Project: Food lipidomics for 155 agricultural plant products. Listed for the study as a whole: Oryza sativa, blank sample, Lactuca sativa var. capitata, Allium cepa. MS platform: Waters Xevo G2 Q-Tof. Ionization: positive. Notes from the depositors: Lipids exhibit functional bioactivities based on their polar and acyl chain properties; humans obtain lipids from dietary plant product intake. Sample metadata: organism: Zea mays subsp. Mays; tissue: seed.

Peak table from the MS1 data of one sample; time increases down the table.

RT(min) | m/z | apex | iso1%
2.54 | 244.1539 | 1.1e3 | -
2.54 | 223.1369 | 9.4e2 | -
2.54 | 246.1724 | 9.4e2 | -
2.54 | 566.3710 | 7.0e2 | -
2.54 | 257.1382 | 6.4e2 | -
2.56 | 337.2975 | 1.7e3 | -
2.56 | 674.4592 | 1.4e3 | -
2.56 | 336.3247 | 1.2e3 | -
2.58 | 271.2765 | 1.7e3 | -
2.58 | 253.1473 | 8.7e2 | -
2.58 | 139.0771 | 7.9e2 | -
2.58 | 280.1681 | 5.6e2 | -
2.59 | 199.0917 | 7.9e2 | -
2.59 | 262.1649 | 7.5e2 | -
2.59 | 267.1230 | 7.5e2 | -
2.59 | 318.1860 | 6.1e2 | -
2.59 | 270.2794 | 8.5e2 | -
2.59 | 303.2876 | 7.3e2 | -
2.60 | 139.0498 | 1.2e3 | -
2.60 | 353.3426 | 1.2e3 | -
2.60 | 129.1024 | 8.9e2 | -
2.60 | 251.1947 | 8.8e2 | -
2.60 | 285.2244 | 8.2e2 | -
2.60 | 205.0770 | 6.2e2 | -
2.60 | 245.1430 | 8.7e2 | -
2.60 | 690.4949 | 7.6e2 | -
2.60 | 215.1280 | 6.6e2 | -
2.61 | 171.1506 | 1.1e3 | -
2.61 | 197.1199 | 1.1e3 | -
2.61 | 185.1182 | 1.1e3 | -
2.61 | 225.1089 | 8.4e2 | -
2.61 | 111.0802 | 6.9e2 | -
2.61 | 269.1388 | 6.7e2 | -
2.61 | 255.1265 | 5.9e2 | -
2.61 | 253.1806 | 5.6e2 | -
2.61 | 228.1976 | 1.9e3 | -
2.61 | 157.0853 | 1.3e3 | -
2.61 | 304.1688 | 1.1e3 | -
2.61 | 253.1373 | 8.7e2 | -
2.62 | 391.2797 | 9.7e2 | -
2.62 | 251.1791 | 7.9e2 | -
2.62 | 195.1390 | 7.8e2 | -
2.63 | 127.0745 | 8.8e2 | -
2.63 | 284.2825 | 8.7e2 | -
2.63 | 246.1762 | 6.5e2 | -
2.64 | 205.0839 | 1.0e3 | -
2.65 | 241.1393 | 1.1e3 | -
2.65 | 201.1157 | 8.5e2 | -
2.65 | 265.2513 | 8.2e2 | -
2.65 | 171.1048 | 7.1e2 | -
2.65 | 151.1097 | 5.8e2 | -
2.67 | 735.5807 | 2.1e3 | -
2.67 | 363.3095 | 1.9e3 | -
2.67 | 719.6070 | 1.4e3 | -
2.67 | 139.0474 | 1.2e3 | -
2.67 | 815.5794 | 1.2e3 | -
2.67 | 271.1533 | 7.4e2 | -
2.67 | 311.1867 | 7.2e2 | -
2.67 | 285.1730 | 7.0e2 | -
2.67 | 691.5061 | 6.1e2 | -
2.68 | 271.2737 | 1.5e3 | -
2.68 | 213.1483 | 1.1e3 | -
2.70 | 183.1014 | 1.7e3 | -
2.70 | 129.0939 | 7.0e2 | -
2.70 | 184.1039 | 6.2e2 | -
2.70 | 384.3444 | 1.4e3 | -
2.70 | 260.1511 | 1.3e3 | -
2.70 | 251.1871 | 1.0e3 | -
2.70 | 262.1631 | 1.0e3 | -
2.70 | 280.1543 | 9.1e2 | -
2.70 | 185.0808 | 8.4e2 | -
2.70 | 155.1002 | 5.9e2 | -
2.71 | 229.1395 | 1.3e3 | -
2.71 | 201.1115 | 1.2e3 | -
2.71 | 281.2122 | 1.1e3 | -
2.71 | 193.1242 | 7.2e2 | -
2.71 | 273.1701 | 7.0e2 | -
2.72 | 246.1709 | 9.9e2 | -
2.72 | 283.2589 | 9.6e2 | -
2.72 | 283.1526 | 6.9e2 | -
2.72 | 241.1453 | 6.0e2 | -
2.72 | 181.1189 | 5.9e2 | -
2.73 | 209.1162 | 1.2e3 | -
2.73 | 167.1069 | 1.2e3 | -
2.73 | 199.0984 | 8.9e2 | -
2.73 | 295.1877 | 8.7e2 | -
2.73 | 146.9788 | 7.4e2 | -
2.73 | 213.1121 | 1.1e3 | 24
2.73 | 193.1447 | 9.7e2 | -
2.73 | 197.1169 | 8.9e2 | -
2.73 | 524.3875 | 7.2e2 | -
2.73 | 139.0733 | 5.9e2 | -
2.74 | 171.1016 | 1.8e3 | -
2.74 | 239.1261 | 1.2e3 | -
2.74 | 995.6030 | 1.0e3 | 79
2.74 | 237.1481 | 8.6e2 | -
2.74 | 218.1382 | 5.8e2 | -
2.74 | 318.1819 | 5.6e2 | -
2.75 | 995.5861 | 1.2e3 | -
2.75 | 566.3815 | 7.7e2 | -
2.75 | 243.1237 | 7.4e2 | -
2.75 | 223.1322 | 7.3e2 | -
2.75 | 179.1065 | 5.9e2 | -
2.75 | 274.1688 | 5.7e2 | -
2.75 | 213.1448 | 1.1e3 | -
2.75 | 270.2467 | 7.7e2 | -
2.75 | 271.1908 | 7.6e2 | -
2.75 | 139.0522 | 6.7e2 | -
2.76 | 173.1299 | 1.2e3 | -
2.76 | 229.1434 | 1.0e3 | -
2.76 | 123.0753 | 9.5e2 | -
2.76 | 209.1538 | 9.2e2 | -
2.76 | 267.1544 | 9.1e2 | -
2.76 | 195.1329 | 8.5e2 | -
2.77 | 185.1167 | 1.2e3 | -
2.77 | 244.1920 | 1.1e3 | -
2.77 | 151.0951 | 9.0e2 | -
2.77 | 226.1794 | 8.8e2 | -
2.77 | 269.1768 | 8.2e2 | -
2.77 | 271.1865 | 7.3e2 | -
2.77 | 247.1653 | 7.1e2 | -
2.77 | 191.1441 | 5.6e2 | -
2.78 | 338.3358 | 1.4e3 | -
2.78 | 165.0889 | 5.9e2 | -
2.78 | 121.1000 | 5.6e2 | -
2.78 | 244.1845 | 5.5e2 | -
2.79 | 201.1083 | 9.0e2 | -
2.80 | 253.1421 | 1.1e3 | -
2.80 | 826.5720 | 9.7e2 | 46
2.80 | 195.1217 | 6.3e2 | -
2.80 | 157.0802 | 1.5e3 | -
2.80 | 251.1834 | 1.1e3 | -
2.80 | 193.1409 | 9.5e2 | -
2.80 | 103.1099 | 5.7e2 | -
2.80 | 363.2479 | 7.0e2 | -
2.80 | 419.3090 | 5.5e2 | -
2.81 | 311.2947 | 1.0e3 | -
2.81 | 130.1581 | 8.0e2 | -
2.81 | 318.1916 | 8.0e2 | -
2.81 | 244.1524 | 8.0e2 | -
2.81 | 690.5053 | 7.7e2 | -
2.81 | 185.0782 | 6.3e2 | -
2.81 | 288.1761 | 5.9e2 | -
2.81 | 239.1305 | 7.5e2 | -
2.81 | 831.5227 | 7.1e2 | -
2.81 | 109.0658 | 5.8e2 | -
2.82 | 391.2814 | 1.8e3 | -
2.82 | 190.9569 | 1.8e3 | -
2.82 | 276.1482 | 5.9e2 | -
2.82 | 181.1212 | 5.8e2 | -
2.82 | 141.0905 | 7.7e2 | -
2.82 | 773.5067 | 7.2e2 | -
2.82 | 272.1487 | 6.2e2 | -
2.82 | 193.1465 | 6.1e2 | -
2.82 | 283.1903 | 6.1e2 | -
2.82 | 255.1199 | 5.7e2 | -
2.83 | 119.0880 | 1.5e3 | -
2.83 | 772.5150 | 1.1e3 | -
2.83 | 227.1989 | 7.5e2 | -
2.83 | 338.3410 | 1.4e3 | -
2.83 | 262.1572 | 1.2e3 | -
2.83 | 171.1482 | 1.2e3 | -
2.83 | 121.1213 | 1.1e3 | -
2.83 | 791.5760 | 8.9e2 | -
2.83 | 237.1443 | 8.6e2 | -
2.83 | 220.1511 | 8.1e2 | -
2.83 | 199.0963 | 5.9e2 | -
2.84 | 384.3466 | 2.1e3 | -
2.84 | 225.1125 | 1.3e3 | -
2.84 | 211.0962 | 1.1e3 | -
2.84 | 213.1108 | 1.0e3 | -
2.84 | 251.1873 | 8.9e2 | -
2.84 | 251.1661 | 7.6e2 | -
2.84 | 672.4184 | 5.6e2 | -
2.84 | 223.1681 | 5.6e2 | -
2.84 | 225.1064 | 6.7e2 | -
2.84 | 171.0658 | 6.1e2 | -
2.84 | 269.2468 | 9.0e2 | -
2.84 | 185.0834 | 6.8e2 | -
2.84 | 584.4199 | 6.6e2 | -
2.85 | 153.0866 | 7.3e2 | -
2.85 | 239.1608 | 6.4e2 | -
2.85 | 229.1441 | 1.3e3 | -
2.85 | 199.0908 | 8.9e2 | -
2.85 | 602.4431 | 7.8e2 | -
2.85 | 287.1931 | 7.5e2 | -
2.85 | 218.1338 | 6.0e2 | -
2.86 | 244.1553 | 1.1e3 | -
2.86 | 153.0913 | 9.1e2 | -
2.86 | 267.1509 | 8.4e2 | -
2.86 | 151.1127 | 6.2e2 | -
2.86 | 213.1133 | 1.7e3 | -
2.86 | 115.0725 | 8.9e2 | -
2.86 | 253.1421 | 8.8e2 | -
2.86 | 185.1107 | 7.7e2 | -
2.86 | 271.1944 | 6.6e2 | -
2.86 | 552.3976 | 6.2e2 | -
2.86 | 271.1509 | 5.9e2 | -
2.87 | 600.4311 | 9.9e2 | -
2.87 | 791.5743 | 7.7e2 | -
2.87 | 225.1479 | 7.1e2 | -
2.87 | 253.1780 | 6.7e2 | -
2.88 | 269.1758 | 5.4e2 | -
2.88 | 205.0877 | 1.2e3 | -
2.88 | 111.0799 | 6.3e2 | -
2.88 | 195.1276 | 9.4e2 | -
2.89 | 193.1238 | 7.3e2 | -
2.89 | 714.5087 | 6.8e2 | -
2.89 | 195.0997 | 6.8e2 | -
2.89 | 203.0915 | 5.9e2 | -
2.89 | 179.1060 | 5.6e2 | -
2.89 | 211.0954 | 7.2e2 | -
2.89 | 239.1670 | 6.7e2 | -
2.90 | 817.5757 | 1.6e3 | -
2.90 | 714.5186 | 8.8e2 | -
2.90 | 215.1620 | 6.8e2 | -
2.90 | 283.1531 | 6.6e2 | -
2.90 | 258.1280 | 6.0e2 | -
2.90 | 163.1322 | 5.7e2 | -
2.90 | 211.1295 | 1.9e3 | -
2.90 | 262.1643 | 1.3e3 | -
2.90 | 602.4268 | 6.6e2 | -
2.90 | 311.2894 | 6.0e2 | -
2.91 | 229.2024 | 9.5e2 | -
2.91 | 658.4749 | 8.8e2 | -
2.91 | 280.1670 | 6.6e2 | -
2.91 | 392.2955 | 6.5e2 | -
2.91 | 209.1527 | 5.8e2 | -
2.91 | 183.0999 | 1.7e3 | -
2.91 | 408.3107 | 9.4e2 | -
2.91 | 444.3815 | 8.9e2 | -
2.91 | 244.1523 | 8.1e2 | -
2.91 | 173.1294 | 6.9e2 | -
2.91 | 267.1195 | 6.1e2 | -
2.91 | 287.2208 | 5.9e2 | -
2.92 | 123.0795 | 1.2e3 | -
2.92 | 815.5533 | 1.1e3 | -
2.92 | 209.1146 | 1.0e3 | -
2.92 | 229.1054 | 6.7e2 | -
2.92 | 156.1073 | 6.5e2 | -
2.92 | 272.1531 | 6.5e2 | -
2.92 | 817.5884 | 1.2e3 | -
2.92 | 614.4888 | 1.0e3 | -
2.92 | 229.1406 | 1.0e3 | -
2.92 | 227.1646 | 6.2e2 | -
2.92 | 139.0492 | 1.1e3 | -
2.92 | 195.1215 | 8.4e2 | -
2.92 | 690.5050 | 7.2e2 | -
2.92 | 265.1394 | 5.9e2 | -
2.93 | 171.0985 | 1.1e3 | -
2.94 | 613.4846 | 1.8e3 | -
2.94 | 288.1783 | 1.0e3 | -
2.94 | 690.4787 | 7.2e2 | -
2.94 | 671.5083 | 7.2e2 | -
2.94 | 226.1763 | 6.0e2 | -
2.94 | 125.0549 | 5.9e2 | -
2.94 | 241.1442 | 5.5e2 | -
2.94 | 601.4184 | 1.2e3 | -
2.94 | 244.1559 | 1.1e3 | -
2.94 | 197.1164 | 1.0e3 | -
2.94 | 245.1400 | 9.1e2 | -
2.94 | 215.1265 | 7.7e2 | -
2.94 | 195.1008 | 7.1e2 | -
2.94 | 193.1412 | 6.5e2 | -
2.95 | 384.3553 | 1.3e3 | -
2.95 | 171.1461 | 1.1e3 | -
2.95 | 253.1395 | 1.0e3 | -
2.95 | 269.1384 | 8.2e2 | -
2.95 | 137.0973 | 8.1e2 | -
2.95 | 209.1566 | 5.5e2 | -
2.95 | 792.5714 | 1.5e3 | -
2.95 | 255.1213 | 1.0e3 | -
2.95 | 193.1241 | 7.5e2 | -
2.95 | 269.1748 | 7.3e2 | -
2.95 | 257.2109 | 6.5e2 | -
2.95 | 276.1433 | 6.1e2 | -
2.96 | 144.9830 | 1.4e3 | -
2.96 | 195.1325 | 9.6e2 | -
2.96 | 814.5652 | 9.4e2 | -
2.96 | 384.3436 | 1.7e3 | -
2.96 | 975.5593 | 1.2e3 | -
2.96 | 243.1242 | 1.2e3 | -
2.96 | 119.0885 | 1.1e3 | -
2.96 | 794.5242 | 9.3e2 | -
2.96 | 111.0839 | 6.6e2 | -
2.96 | 293.1732 | 5.5e2 | -
2.97 | 251.1805 | 1.1e3 | -
2.97 | 971.6212 | 1.1e3 | 79
2.97 | 209.1179 | 1.0e3 | -
2.97 | 151.0955 | 8.0e2 | -
2.97 | 253.1449 | 7.7e2 | -
2.97 | 199.0977 | 7.2e2 | -
2.97 | 255.1949 | 6.6e2 | -
2.97 | 430.2704 | 6.4e2 | -
2.97 | 409.3118 | 6.4e2 | -
2.97 | 229.1100 | 6.3e2 | -
2.97 | 258.1705 | 5.8e2 | -
2.97 | 185.1169 | 1.2e3 | -
2.97 | 257.1400 | 9.2e2 | -
2.97 | 197.1509 | 5.6e2 | -
2.98 | 589.4099 | 1.5e3 | -
2.98 | 139.0747 | 1.1e3 | -
2.98 | 185.0812 | 8.5e2 | -
2.98 | 311.2959 | 8.0e2 | -
2.98 | 241.1395 | 6.8e2 | -
2.98 | 237.1857 | 6.6e2 | -
2.98 | 419.3092 | 6.5e2 | -
2.98 | 215.1276 | 6.5e2 | -
2.98 | 155.0705 | 6.3e2 | -
2.98 | 271.1911 | 6.1e2 | -
2.99 | 201.1134 | 1.4e3 | -
2.99 | 830.6054 | 1.2e3 | -
2.99 | 228.1268 | 1.0e3 | -
2.99 | 187.1285 | 8.2e2 | -
2.99 | 234.1341 | 8.2e2 | -
2.99 | 695.4716 | 5.8e2 | -
2.99 | 165.0908 | 5.8e2 | -
2.99 | 601.4279 | 5.5e2 | -
3.00 | 213.1489 | 1.1e3 | -
3.00 | 748.5162 | 8.4e2 | -
3.00 | 223.1394 | 7.6e2 | -
3.00 | 213.1853 | 5.5e2 | -
3.01 | 255.1565 | 1.1e3 | -
3.01 | 129.1027 | 1.1e3 | -
3.01 | 384.3488 | 8.5e2 | -
3.01 | 179.1057 | 7.4e2 | -
3.01 | 101.0601 | 7.0e2 | -
3.01 | 225.1488 | 6.8e2 | -
3.01 | 585.4272 | 6.6e2 | -
3.02 | 866.5472 | 1.2e3 | -
3.02 | 253.1768 | 8.2e2 | -
3.02 | 272.1484 | 7.3e2 | -
3.02 | 146.9814 | 7.1e2 | -
3.03 | 237.1490 | 7.7e2 | -
3.03 | 304.1770 | 7.6e2 | -
3.03 | 283.1549 | 7.2e2 | -
3.04 | 183.1024 | 2.1e3 | -
3.04 | 397.2714 | 1.7e3 | -
3.04 | 739.6075 | 1.5e3 | -
3.04 | 849.5098 | 9.0e2 | -
3.04 | 245.1411 | 5.5e2 | -
3.04 | 341.3047 | 1.3e3 | -
3.04 | 199.0946 | 9.4e2 | -
3.04 | 169.1253 | 8.0e2 | -
3.04 | 723.6322 | 5.9e2 | -
3.05 | 213.1143 | 1.3e3 | -
3.05 | 338.3472 | 1.1e3 | -
3.05 | 311.2937 | 9.5e2 | -
3.05 | 383.3165 | 7.5e2 | -
3.05 | 241.1474 | 7.2e2 | -
3.05 | 271.1529 | 7.2e2 | -
3.05 | 253.1818 | 6.0e2 | -
3.05 | 205.0853 | 1.3e3 | -
3.05 | 365.3198 | 1.0e3 | -
3.05 | 141.0909 | 9.7e2 | -
3.05 | 185.1214 | 9.0e2 | -
3.05 | 251.1876 | 8.6e2 | -
3.05 | 790.5756 | 6.1e2 | -
3.05 | 401.3366 | 5.8e2 | -
3.05 | 524.4070 | 5.6e2 | -
3.05 | 167.0734 | 5.6e2 | -
3.06 | 243.1220 | 1.1e3 | -
3.06 | 179.1022 | 7.3e2 | -
3.06 | 269.1806 | 6.9e2 | -
3.06 | 774.5303 | 6.7e2 | -
3.06 | 181.1235 | 6.1e2 | -
3.06 | 218.1410 | 5.5e2 | -
3.06 | 269.2485 | 1.2e3 | -
3.06 | 139.0492 | 8.9e2 | -
3.06 | 211.0932 | 7.1e2 | -
3.06 | 153.0878 | 6.7e2 | -
3.07 | 188.9578 | 1.9e3 | -
3.07 | 181.0852 | 1.1e3 | -
3.07 | 599.3729 | 1.1e3 | -
3.07 | 253.1426 | 1.1e3 | -
3.07 | 229.1100 | 5.9e2 | -
3.07 | 381.3500 | 2.2e3 | -
3.07 | 171.1034 | 1.3e3 | -
3.07 | 251.1225 | 1.2e3 | -
3.07 | 195.1389 | 8.2e2 | -
3.07 | 318.1928 | 7.5e2 | -
3.07 | 127.0757 | 6.2e2 | -
3.07 | 155.0762 | 5.8e2 | -
3.08 | 190.9573 | 1.5e3 | -
3.08 | 185.1159 | 1.1e3 | -
3.08 | 255.1603 | 8.7e2 | -
3.08 | 285.1729 | 8.3e2 | -
3.08 | 195.1017 | 7.2e2 | -
3.08 | 204.1210 | 6.8e2 | -
3.08 | 305.2443 | 6.4e2 | -
3.08 | 283.2638 | 6.2e2 | -
3.08 | 300.2872 | 6.1e2 | -
3.08 | 228.1977 | 2.0e3 | 25
3.08 | 229.1457 | 1.4e3 | -
3.08 | 115.0755 | 7.9e2 | -
3.09 | 600.4108 | 1.8e3 | -
3.09 | 167.1054 | 9.2e2 | -
3.09 | 269.1393 | 8.7e2 | -
3.09 | 237.1488 | 7.9e2 | -
3.09 | 257.2102 | 7.3e2 | -
